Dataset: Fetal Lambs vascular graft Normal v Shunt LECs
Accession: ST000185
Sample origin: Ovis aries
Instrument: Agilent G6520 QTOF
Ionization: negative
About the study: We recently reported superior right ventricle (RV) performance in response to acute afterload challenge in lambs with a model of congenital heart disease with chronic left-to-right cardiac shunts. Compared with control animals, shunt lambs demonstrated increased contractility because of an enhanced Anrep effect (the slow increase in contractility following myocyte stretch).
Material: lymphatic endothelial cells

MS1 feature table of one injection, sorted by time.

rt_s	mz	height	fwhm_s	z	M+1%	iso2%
15	203.018	1.5e3	6	-	-	-
17	235.035	2.3e3	6	-	-	-
19	263.037	2.7e3	20	-	-	-
24	361.008	1.3e3	14	-	-	-
25	235.011	3.8e3	11	-	-	-
31	278.941	1.4e3	15	1	29	-
34	218.924	1.7e3	33	-	-	-
34	319.231	1.6e3	36	-	-	-
35	305.218	2.0e3	46	-	-	-
35	203.009	2.0e3	7	-	-	-
37	276.949	2.0e3	24	-	-	-
37	706.994	1.6e3	24	-	-	-
40	203.020	1.8e3	12	-	-	-
40	121.035	1.6e3	49	-	-	-
42	192.882	2.4e3	51	-	-	-
42	243.967	1.6e3	35	-	-	-
43	278.944	1.7e3	25	-	-	-
44	412.839	1.7e3	18	-	-	-
44	256.899	1.7e3	52	-	-	-
45	193.019	2.6e3	13	-	-	-
45	201.112	1.8e3	29	-	-	-
46	276.946	2.0e3	30	-	-	-
48	280.236	1.6e3	36	-	-	-
51	194.936	1.4e3	8	-	-	-
53	304.987	1.8e3	9	-	-	-
53	265.148	1.6e3	45	-	-	-
53	424.833	1.3e3	6	-	-	-
57	247.060	1.5e3	46	-	-	-
57	339.201	1.4e3	40	-	-	-
61	116.969	2.3e3	6	-	-	-
61	116.078	1.5e3	6	-	-	-
62	138.948	1.4e3	6	-	-	-
66	294.905	1.6e3	6	-	-	-
69	156.955	1.3e3	35	-	-	-
70	263.036	3.1e3	45	-	-	-
70	138.942	1.8e3	53	-	-	-
70	254.902	1.7e3	14	-	-	-
71	233.045	2.2e3	41	-	-	-
71	254.899	2.0e3	52	-	-	-
71	218.923	1.4e3	27	-	-	-
